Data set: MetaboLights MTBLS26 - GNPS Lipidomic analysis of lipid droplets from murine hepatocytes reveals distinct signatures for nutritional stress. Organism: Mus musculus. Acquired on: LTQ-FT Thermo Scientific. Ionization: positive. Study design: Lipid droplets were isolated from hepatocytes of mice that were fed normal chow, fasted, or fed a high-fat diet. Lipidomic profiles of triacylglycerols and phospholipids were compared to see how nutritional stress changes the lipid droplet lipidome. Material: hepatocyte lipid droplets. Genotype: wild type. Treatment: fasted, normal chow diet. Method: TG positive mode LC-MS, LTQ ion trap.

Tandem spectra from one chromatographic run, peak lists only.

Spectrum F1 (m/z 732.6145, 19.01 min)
435.3498|22 437.3364|16 461.3955|12 463.3886|31 489.4037|4 491.4638|4
571.4075|42 599.5375|14 697.4223|7 715.4440|100

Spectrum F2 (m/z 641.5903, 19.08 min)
341.3192|100 342.2787|87 367.3133|41 368.3915|49 369.3275|19 494.1534|22
504.7227|17 572.7205|33 623.4316|30 624.0760|27

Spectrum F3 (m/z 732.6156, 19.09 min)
435.4159|24 437.3796|24 461.3577|13 463.2888|27 545.5596|6 571.3910|45
573.4456|7 599.5627|14 697.5642|14 715.4645|100

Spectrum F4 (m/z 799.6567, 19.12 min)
452.1378|14 515.6863|15 626.5466|26 662.7917|100 672.5883|26 713.5071|19
729.8670|25 730.9446|15 741.2944|19 782.3571|25

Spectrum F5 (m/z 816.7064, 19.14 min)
184.0296|100 185.1555|36 534.2293|4 543.5518|6 578.4952|6 733.6421|5
747.8225|9 759.2918|4 781.6385|7 798.6712|31

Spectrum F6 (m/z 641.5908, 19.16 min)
341.2668|64 342.2384|100 367.1962|28 368.3364|46 370.1821|19 572.7485|47
578.6730|22 606.5879|20 623.9133|24 624.4359|60

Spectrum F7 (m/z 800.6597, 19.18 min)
385.9601|16 517.5048|17 521.2350|14 646.5883|12 663.0505|15 664.6834|39
731.6389|24 732.7228|100 754.4197|14 783.5410|26

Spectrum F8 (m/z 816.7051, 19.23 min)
184.0615|100 185.0284|18 511.4604|3 517.6863|3 575.8683|5 679.9034|8
733.6770|2 748.7653|7 768.0446|2 798.5006|30

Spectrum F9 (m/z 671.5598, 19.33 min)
303.2295|54 333.3986|42 339.4176|67 359.2164|100 361.2582|90 367.1523|30
389.2843|39 602.8974|53 603.8032|34 653.5147|79

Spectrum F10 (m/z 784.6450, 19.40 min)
287.2588|13 463.2646|68 487.3565|23 489.3452|18 595.5162|14 597.4963|39
623.5410|14 749.6365|17 767.3366|100 767.8469|49

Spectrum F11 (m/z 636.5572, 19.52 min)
337.1714|13 339.3413|26 500.8471|8 507.2729|5 535.6357|5 568.9076|9
591.1498|5 601.4412|100 619.2324|86 619.7901|16

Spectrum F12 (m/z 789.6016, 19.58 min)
463.2995|12 485.2508|67 509.2775|100 511.4397|43 533.2314|12 535.3531|9
617.4416|9 619.3755|55 621.5524|13 645.4623|97

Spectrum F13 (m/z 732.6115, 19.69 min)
435.4028|5 437.2836|45 461.2968|5 463.2709|67 465.4081|7 491.4044|4
573.4192|100 601.5574|6 699.6267|8 717.4427|54

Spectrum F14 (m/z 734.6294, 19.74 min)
435.3935|6 437.2832|38 439.2852|4 461.4639|5 463.2834|68 465.4543|6
573.3943|100 601.6166|6 699.3972|9 717.4411|52

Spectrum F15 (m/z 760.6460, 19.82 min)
461.3033|6 463.3098|43 465.3232|7 599.4339|50 725.5404|8 743.0018|5
743.5389|100

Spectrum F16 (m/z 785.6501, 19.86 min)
293.2184|15 311.2308|23 439.2923|100 440.3109|45 463.2680|14 511.2728|13
623.4572|13 624.3845|12 767.5803|28 768.6063|35

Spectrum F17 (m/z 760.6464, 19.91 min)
461.2812|4 463.2969|41 465.4128|6 491.3420|2 571.4684|2 573.4023|2
599.4252|48 725.4583|7 743.5068|100

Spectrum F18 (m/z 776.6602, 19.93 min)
477.3576|100 479.5147|32 573.6846|17 601.5424|18 629.0466|13 640.7756|56
707.8127|18 728.6451|28 758.4945|24 759.6683|26

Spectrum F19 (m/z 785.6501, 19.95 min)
293.1996|13 311.1737|23 439.2899|100 440.2909|29 463.3624|5 511.3141|13
623.4356|14 624.5402|6 767.4990|22 768.4315|18

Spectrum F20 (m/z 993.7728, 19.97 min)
265.1687|3 267.2093|6 285.3107|4 311.2794|4 364.3615|15 390.2436|19
648.3865|34 674.4095|100 958.5984|3 976.5917|31

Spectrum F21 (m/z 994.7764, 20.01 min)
267.2053|6 364.3564|9 365.3455|6 390.3308|22 391.3860|13 648.4629|15
649.5889|26 674.4468|55 675.3704|100 977.7336|71

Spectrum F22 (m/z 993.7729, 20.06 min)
267.2584|8 269.2138|3 285.2354|4 293.2895|4 364.2290|11 390.2779|20
648.4274|32 673.8549|6 674.4265|100 976.6383|37

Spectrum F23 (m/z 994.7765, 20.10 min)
267.1841|8 364.3985|15 365.3139|6 390.2548|14 391.3156|11 648.4551|11
649.4341|25 674.4295|46 675.4117|100 977.6227|49

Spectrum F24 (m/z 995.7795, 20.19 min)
267.1600|8 390.3239|14 391.3495|17 648.4470|7 649.5211|20 650.5015|16
674.5116|23 675.4484|100 676.5388|97 978.6433|92

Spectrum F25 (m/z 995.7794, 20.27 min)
364.2293|12 390.3088|10 391.2304|30 649.4941|33 650.4914|25 674.4246|22
675.3642|89 676.4565|100 960.5858|10 978.7190|88

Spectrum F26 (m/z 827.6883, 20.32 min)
491.0423|10 598.6039|20 599.4921|23 600.6595|19 622.7844|17 759.1519|19
759.8285|19 782.6240|11 809.5928|100 810.5369|72

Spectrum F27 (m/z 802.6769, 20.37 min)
445.4013|14 546.4586|21 598.5960|27 626.8685|17 665.7944|80 734.7689|22
742.0507|14 756.3530|19 784.6327|100 785.6771|31

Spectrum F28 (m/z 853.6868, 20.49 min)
561.7272|19 578.9078|23 581.4058|16 597.3434|93 597.8860|47 598.5515|32
639.4918|21 690.1790|27 784.9505|38 835.8751|100

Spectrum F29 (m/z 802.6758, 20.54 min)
453.4481|11 506.4778|37 574.4375|11 627.6863|9 734.2429|18 742.7991|11
755.7241|14 767.7745|15 784.5247|100 785.7273|42

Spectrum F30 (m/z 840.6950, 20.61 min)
542.4551|15 544.3788|12 596.4374|13 597.4806|18 598.4420|37 599.4346|13
600.4991|14 804.5778|10 822.5497|100 823.4864|28

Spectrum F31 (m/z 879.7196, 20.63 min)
339.1763|19 355.1345|12 551.6332|20 597.4365|100 599.4459|23 623.3544|45
631.7280|18 639.4705|24 861.9185|58 862.8190|23

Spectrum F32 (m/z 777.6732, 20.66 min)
477.4044|33 478.4310|52 479.4204|56 575.2882|37 577.5877|43 602.5576|45
708.7535|100 709.5411|34 759.6655|75 760.5746|91

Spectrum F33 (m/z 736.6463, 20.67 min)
263.1960|7 437.3090|5 439.3123|81 463.2882|95 465.3400|11 491.3338|3
519.4764|4 547.3969|3 575.4105|100 719.3934|9

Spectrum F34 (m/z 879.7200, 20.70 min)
272.3220|11 523.6403|25 539.4026|15 551.2762|36 597.5725|100 599.5506|29
601.4041|18 609.5856|14 623.4355|32 629.4977|10

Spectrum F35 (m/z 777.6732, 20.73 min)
478.3647|9 479.4015|31 480.4741|31 505.3719|15 506.3615|10 535.5337|10
547.3286|10 589.6451|11 709.2748|9 759.5257|100

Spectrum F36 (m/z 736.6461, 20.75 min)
263.1669|5 437.3030|7 439.2912|81 463.2923|99 465.3049|9 491.3359|3
519.3787|4 547.5072|3 575.4081|100 719.3776|8

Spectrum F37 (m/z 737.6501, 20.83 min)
263.1643|8 439.3107|87 440.3264|34 463.2835|100 464.3126|43 465.3383|8
575.4471|84 576.4517|54 719.2994|6 720.3562|8

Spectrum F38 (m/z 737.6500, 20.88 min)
263.1949|7 439.3049|82 440.3067|36 463.3095|100 464.3083|47 465.3277|8
575.4424|85 576.4461|59 719.4419|6 720.5417|6

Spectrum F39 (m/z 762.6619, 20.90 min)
463.2964|63 465.3297|65 491.3305|22 545.3662|9 547.4053|9 573.4315|29
575.4268|10 601.4299|100 727.6537|11 745.4722|70

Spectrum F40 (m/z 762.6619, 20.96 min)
463.2871|63 465.3023|71 491.3189|20 545.4049|11 547.3875|14 573.4251|30
575.4032|19 601.4642|100 727.5112|11 745.4949|76

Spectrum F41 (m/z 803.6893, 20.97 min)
311.2344|17 467.7377|14 505.4512|15 506.4303|20 561.5599|17 576.5158|22
600.6354|16 768.6895|24 785.6285|100 786.6405|39

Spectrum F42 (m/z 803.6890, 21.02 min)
505.5494|14 575.1326|16 575.7017|18 576.5371|14 577.5252|20 599.2874|25
600.3987|14 666.7766|23 785.6965|100 786.6602|55

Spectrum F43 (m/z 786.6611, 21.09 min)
491.3274|38 517.3403|17 519.3826|12 545.3776|10 571.4437|13 573.3668|41
599.4509|31 601.4224|15 753.5580|11 771.5338|100

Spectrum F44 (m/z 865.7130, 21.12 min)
519.3282|19 520.3803|22 568.3870|15 597.4531|21 598.4692|36 599.4199|18
600.4613|28 830.5519|15 847.6809|21 848.5894|100

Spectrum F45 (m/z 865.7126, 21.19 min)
519.4085|28 520.3459|37 568.3454|15 570.3896|14 597.3779|19 598.4659|35
599.4991|17 600.4401|31 830.5779|16 848.5254|100

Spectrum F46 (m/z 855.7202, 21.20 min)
527.6406|14 531.4230|11 545.5887|10 575.8347|28 599.4686|100 601.3735|17
615.7766|15 649.5985|9 757.4987|12 837.4950|14

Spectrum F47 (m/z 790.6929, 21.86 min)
491.3529|36 493.3527|90 517.3231|36 519.3375|77 545.4142|19 547.3797|26
573.4208|100 575.3958|78 601.4608|50 773.5521|86

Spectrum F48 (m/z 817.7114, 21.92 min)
519.4067|57 520.4325|9 545.3770|18 573.3890|22 599.4265|46 600.4565|10
601.4669|11 799.5166|100 800.0407|11 800.6354|26

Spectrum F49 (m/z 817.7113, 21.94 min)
517.3254|8 519.3887|50 545.3975|16 573.3901|18 599.4425|43 600.4829|9
601.4628|11 781.5543|9 799.5568|100 800.5291|29

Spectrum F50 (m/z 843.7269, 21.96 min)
545.4077|16 546.4022|18 571.4396|7 572.3864|9 574.4534|8 599.5578|12
600.4319|20 808.6325|9 825.6048|18 826.5752|100

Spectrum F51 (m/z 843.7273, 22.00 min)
545.4189|13 546.4129|17 548.4030|7 572.4142|10 574.4667|10 599.4554|10
600.4355|19 808.5910|8 825.6121|16 826.5725|100

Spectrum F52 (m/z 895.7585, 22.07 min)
596.4314|3 597.4863|16 598.4534|25 599.4908|9 600.4702|15 860.5954|7
877.6520|9 878.6404|100

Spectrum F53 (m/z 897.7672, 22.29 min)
569.4415|3 597.5082|4 598.3665|9 599.4669|17 600.4448|20 601.4855|11
602.4468|11 643.3821|3 862.5995|5 880.5806|100

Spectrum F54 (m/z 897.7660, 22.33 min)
569.5073|2 598.2513|12 599.3479|18 600.4553|17 601.4315|13 602.4135|9
641.3750|2 862.6179|9 879.8718|5 880.6318|100

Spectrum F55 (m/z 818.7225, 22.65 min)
519.3428|53 521.4042|100 545.3851|52 547.3874|87 549.4579|9 573.4232|85
575.4143|55 601.4613|74 783.5803|15 801.5307|98

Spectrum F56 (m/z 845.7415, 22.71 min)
546.3990|7 547.3834|16 548.3871|33 573.4100|19 574.4211|33 599.3661|11
600.4896|28 810.5586|11 827.6483|9 828.5788|100

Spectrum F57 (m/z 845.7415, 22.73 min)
547.4342|13 548.4060|26 573.4696|17 574.4415|27 576.5703|6 599.3954|10
600.4299|18 602.4616|6 810.5796|8 828.5653|100

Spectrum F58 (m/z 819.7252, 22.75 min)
519.3925|53 521.4036|100 545.4018|58 547.3853|79 573.4586|90 575.4039|57
601.4633|77 602.4290|23 801.4724|83 802.4822|37

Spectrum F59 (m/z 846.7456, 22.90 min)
337.3733|6 546.3423|6 548.4702|15 549.4977|20 573.5892|9 574.5274|14
575.3123|13 600.5314|18 601.5076|25 829.5519|100

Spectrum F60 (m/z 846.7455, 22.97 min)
312.2300|9 546.5256|15 547.5737|11 548.3575|31 549.3278|37 574.2299|10
575.2924|18 601.4434|20 811.4995|11 829.7296|100

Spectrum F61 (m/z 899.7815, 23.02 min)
598.4263|3 599.5569|7 600.3710|14 601.4122|23 602.4470|21 603.5521|4
604.4785|3 864.6539|5 881.6072|3 882.6333|100

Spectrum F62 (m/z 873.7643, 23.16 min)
574.4570|6 575.3745|12 576.4630|13 599.4059|6 600.4564|10 601.5131|9
602.5041|5 838.6630|7 855.6898|6 856.5947|100

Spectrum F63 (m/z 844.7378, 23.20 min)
545.3805|8 547.4222|27 549.3542|12 571.4209|26 573.4082|28 575.3717|26
599.4260|16 601.4335|13 809.5205|12 827.5634|100

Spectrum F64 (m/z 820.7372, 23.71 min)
263.1968|3 521.4080|24 523.4362|65 547.4054|100 549.3954|37 575.4217|82
577.4632|10 603.4577|8 785.5264|2 803.4712|13

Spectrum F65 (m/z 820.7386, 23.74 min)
263.1048|3 313.3637|3 521.4026|24 523.4114|67 547.4095|100 549.4413|43
575.4117|87 577.4674|11 603.4189|8 803.4854|14

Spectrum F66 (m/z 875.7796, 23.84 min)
575.5402|7 576.4683|10 577.4138|14 578.5631|14 600.4515|5 601.4609|18
602.4566|16 603.3912|5 840.7368|7 858.5820|100

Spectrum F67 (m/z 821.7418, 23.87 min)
521.3659|23 523.4197|67 547.4263|100 548.4368|10 549.4123|31 575.4252|86
576.4342|9 577.4802|11 603.4204|7 803.4874|12

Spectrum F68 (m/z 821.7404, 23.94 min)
521.4454|20 523.4313|70 524.4615|7 547.4187|100 548.4257|11 549.4282|35
575.4257|85 576.4364|11 577.4319|14 803.4818|13

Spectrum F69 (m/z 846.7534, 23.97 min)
547.3995|23 549.3722|55 573.4141|100 575.3897|65 575.9377|3 577.4308|9
601.4760|28 811.5728|12 829.3692|28 829.8721|29

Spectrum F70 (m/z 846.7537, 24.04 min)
313.1837|2 547.3935|25 549.3989|62 551.5746|3 573.4031|100 575.4161|73
577.4670|10 601.4553|26 811.5834|10 829.5539|56

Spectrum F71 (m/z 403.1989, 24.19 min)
253.2720|25 275.0747|37 287.3108|21 289.2788|21 305.2249|36 329.3278|35
343.0014|24 361.3780|22 367.3458|43 385.3365|100

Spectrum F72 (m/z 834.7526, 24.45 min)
496.3747|10 535.5863|21 537.5709|46 549.6159|20 552.6569|23 561.3711|99
563.1843|43 575.5267|100 592.7265|14 817.6578|22

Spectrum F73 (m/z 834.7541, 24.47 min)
535.3992|20 537.3947|58 547.5148|9 549.1121|5 549.6641|12 561.4051|72
563.5818|11 575.4429|100 589.5652|7 817.6544|16

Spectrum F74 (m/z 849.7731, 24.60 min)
549.3489|13 550.4256|25 551.4231|18 552.4296|31 575.4177|52 576.4265|100
577.4595|8 578.4077|25 604.4973|4 832.5657|16

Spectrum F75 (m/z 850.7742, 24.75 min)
550.3057|10 551.4340|14 552.4308|36 553.4590|53 575.5406|30 576.5325|83
577.4277|100 578.5681|21 579.5024|12 833.6371|17

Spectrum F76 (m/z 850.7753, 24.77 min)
550.4105|13 551.6312|16 552.4244|25 553.6107|27 575.4564|36 576.4053|87
577.4175|100 578.4849|12 579.4064|25 833.3859|18

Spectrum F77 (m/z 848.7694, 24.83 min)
549.4496|19 551.4497|35 575.4196|100 577.4595|19 603.4343|4 831.5791|6

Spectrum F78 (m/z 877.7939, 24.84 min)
576.4424|21 577.4484|65 578.4595|68 579.5031|40 580.4503|35 602.4277|33
603.5137|85 604.5190|63 842.5595|14 860.6202|100

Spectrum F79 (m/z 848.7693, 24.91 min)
549.4196|18 551.4351|36 575.4427|100 577.4494|18 603.4879|3 831.4789|7

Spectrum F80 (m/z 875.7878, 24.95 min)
575.4498|43 576.4858|57 577.4939|27 578.4778|36 601.4650|49 602.4465|74
604.5026|3 840.6177|16 857.4346|5 858.5796|100

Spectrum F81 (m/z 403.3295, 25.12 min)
135.0964|27 195.0909|7 219.1430|14 227.2293|12 262.3139|11 283.0909|6
291.2820|50 319.3110|16 367.3099|18 385.4077|100

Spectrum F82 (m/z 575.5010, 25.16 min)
149.1079|17 163.0978|18 175.1249|17 239.1050|21 245.2317|31 263.2741|60
265.1356|16 313.1868|49 319.1841|100 501.3395|22

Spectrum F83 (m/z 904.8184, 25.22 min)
601.5309|7 602.6169|22 603.4429|41 604.4222|100 605.4631|44 606.5254|25
607.5852|22 831.5113|5 869.8608|11 887.7068|87

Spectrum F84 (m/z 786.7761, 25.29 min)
339.3933|30 340.3352|19 429.3639|32 430.4048|74 502.6686|26 503.5291|57
504.3432|56 504.8963|19 767.9460|17 768.6724|100

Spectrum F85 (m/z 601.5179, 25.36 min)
163.1516|22 245.1569|29 247.1760|20 263.2046|61 265.1890|70 319.2119|100
337.2109|23 339.2454|54 527.4000|51 545.4175|47

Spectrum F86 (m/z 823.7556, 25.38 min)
523.5096|20 524.3420|40 549.3309|76 550.4384|100 551.5022|12 552.4987|43
577.5892|7 578.5728|31 580.4889|12 806.7478|8

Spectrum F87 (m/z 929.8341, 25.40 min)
579.4166|27 580.4872|15 583.3500|8 602.6263|13 629.8968|34 630.6420|9
631.8224|8 673.7784|11 894.6236|7 912.6727|100

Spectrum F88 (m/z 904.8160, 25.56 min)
576.5546|6 600.5665|7 602.5238|27 603.4608|68 604.4658|100 605.5640|81
606.4778|14 624.6366|14 631.1818|12 887.5566|66

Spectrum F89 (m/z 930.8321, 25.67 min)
601.4648|18 602.4488|34 603.6188|19 629.4059|21 630.4763|53 631.4957|35
632.5503|28 633.4991|15 912.5933|69 913.6816|100

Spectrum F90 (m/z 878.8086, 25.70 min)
576.4527|7 577.4695|36 578.4968|100 579.4490|99 580.4974|4 581.4358|8
603.4765|16 604.4516|56 605.4867|69 861.5219|35

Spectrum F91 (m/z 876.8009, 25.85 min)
575.4319|7 577.4277|100 579.4888|5 603.4690|66 859.5200|23

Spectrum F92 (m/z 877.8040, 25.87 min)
575.3944|6 576.4379|7 577.4655|79 578.4341|100 579.4796|4 580.4583|4
603.4694|45 604.4466|61 859.4943|4 860.5536|25

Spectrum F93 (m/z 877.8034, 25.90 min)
575.4863|4 576.4543|9 577.4491|70 578.4469|100 579.4503|3 580.5868|5
603.5179|37 604.4656|77 860.5668|29

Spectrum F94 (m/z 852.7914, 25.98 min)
551.4198|9 552.3942|31 553.4354|40 577.4303|23 578.4316|59 579.5200|100

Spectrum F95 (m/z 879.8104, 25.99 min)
577.4245|13 578.5638|20 579.4755|92 580.5457|100 582.5284|5 597.1957|4
604.3704|20 605.3712|42 606.4802|62 862.5651|40

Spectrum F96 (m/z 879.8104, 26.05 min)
577.4260|15 578.4041|46 579.4583|100 580.4230|63 582.7209|7 599.4091|6
604.5023|26 605.4379|49 606.4772|61 862.5589|38

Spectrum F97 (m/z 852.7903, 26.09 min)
551.3834|11 552.3205|38 553.3821|33 577.5067|22 578.5259|75 579.5714|100
835.4141|16

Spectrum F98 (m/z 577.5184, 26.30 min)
135.1192|12 149.1371|12 151.0850|7 165.1009|7 239.1061|29 247.2148|31
265.1653|100 313.2117|26 321.2226|15 503.4458|12

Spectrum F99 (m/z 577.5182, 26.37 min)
135.1058|11 149.0756|11 163.1193|8 165.1368|8 239.0807|27 247.2070|30
265.1888|100 313.2979|22 321.2136|14 503.4140|16

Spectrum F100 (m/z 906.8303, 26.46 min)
577.7565|8 603.5141|20 604.4207|38 605.5034|91 606.4511|100 607.4740|68
622.6376|9 624.5759|15 626.6085|8 889.6081|83
